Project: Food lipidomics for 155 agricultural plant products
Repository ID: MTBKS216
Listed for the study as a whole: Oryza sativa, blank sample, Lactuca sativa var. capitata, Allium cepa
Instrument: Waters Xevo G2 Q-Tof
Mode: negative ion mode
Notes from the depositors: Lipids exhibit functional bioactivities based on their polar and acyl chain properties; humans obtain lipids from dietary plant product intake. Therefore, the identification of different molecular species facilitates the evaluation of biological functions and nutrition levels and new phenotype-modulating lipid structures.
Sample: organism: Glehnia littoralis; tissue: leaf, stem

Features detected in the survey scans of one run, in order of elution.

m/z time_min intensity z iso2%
257.819 1.60 8.3e2 - -
559.312 1.60 3.9e2 - -
187.862 1.60 1.9e2 - -
142.885 1.60 1.8e2 - -
123.054 1.61 2.1e2 - -
263.891 1.61 4.2e2 - -
162.839 1.62 4.8e2 - -
144.882 1.62 3.7e2 - -
441.965 1.62 3.3e2 - -
210.948 1.62 3.2e2 - -
199.802 1.64 5.3e2 - -
107.023 1.64 2.0e2 - -
476.275 1.64 7.4e2 - -
318.721 1.64 5.0e2 - -
157.928 1.64 2.6e2 - -
320.717 1.65 7.9e2 - -
158.975 1.65 6.0e2 - -
189.859 1.65 2.0e2 - -
222.841 1.65 2.0e2 - -
195.815 1.66 8.3e2 - -
668.062 1.66 8.2e2 - -
187.856 1.67 4.2e2 - -
144.884 1.67 3.1e2 - -
322.718 1.67 5.3e2 - -
121.040 1.67 4.3e2 - -
263.887 1.67 3.0e2 - -
303.935 1.67 2.6e2 - -
210.953 1.68 2.5e2 - -
564.329 1.69 4.6e2 - -
142.880 1.69 3.7e2 - -
109.040 1.70 6.9e2 - -
141.867 1.70 2.8e2 - -
162.838 1.71 4.8e2 - -
148.050 1.71 3.7e2 - -
199.808 1.72 3.5e2 - -
125.872 1.72 2.2e2 - -
191.024 1.72 4.8e2 - -
134.894 1.72 3.0e2 - -
187.862 1.72 2.7e2 - -
305.932 1.73 7.3e2 - -
257.821 1.73 6.4e2 - -
299.864 1.73 3.6e2 - -
609.144 1.73 3.2e2 - -
261.897 1.73 3.6e2 - -
263.888 1.75 5.9e2 - -
220.845 1.75 2.7e2 - -
200.860 1.75 1.9e2 - -
210.952 1.75 3.6e2 - -
299.871 1.76 3.0e2 - -
160.842 1.76 5.7e2 - -
158.976 1.76 4.3e2 - -
437.200 1.77 8.6e2 - -
297.866 1.77 3.8e2 - -
340.201 1.78 2.5e2 - -
223.839 1.78 7.7e2 - -
101.934 1.78 4.0e2 - -
144.882 1.78 3.4e2 - -
134.865 1.79 2.1e2 - -
324.711 1.81 2.7e2 - -
158.974 1.82 3.9e2 - -
259.821 1.82 2.4e2 - -
195.809 1.83 5.8e2 - -
320.713 1.83 4.6e2 - -
121.041 1.83 3.3e2 - -
206.973 1.83 2.9e2 - -
107.024 1.84 2.8e2 - -
180.837 1.84 6.8e2 - -
597.303 1.84 5.8e2 - -
144.922 1.84 3.0e2 - -
142.881 1.84 2.4e2 - -
303.943 1.85 3.2e2 - -
223.843 1.85 2.3e2 - -
162.837 1.85 2.9e2 - -
158.977 1.86 7.7e2 - -
613.224 1.86 3.8e2 - -
123.059 1.86 3.0e2 - -
322.717 1.86 4.8e2 - -
144.882 1.86 4.6e2 - -
191.022 1.87 3.7e2 - -
263.892 1.88 3.4e2 - -
142.887 1.88 2.1e2 - -
111.011 1.88 2.7e2 - -
162.841 1.88 3.9e2 - -
137.009 1.88 2.9e2 - -
341.916 1.88 2.3e2 - -
121.043 1.88 2.1e2 - -
160.837 1.89 6.3e2 - -
220.849 1.89 3.1e2 - -
199.807 1.90 8.1e2 - -
101.935 1.90 2.9e2 - -
106.040 1.90 2.0e2 - -
255.819 1.91 7.0e2 - -
144.884 1.91 3.9e2 - -
297.868 1.91 3.6e2 - -
324.708 1.92 2.6e2 - -
162.839 1.92 5.1e2 - -
322.721 1.93 6.0e2 - -
452.277 1.93 5.9e2 - -
299.870 1.93 8.2e2 - -
452.279 1.94 5.8e2 - -
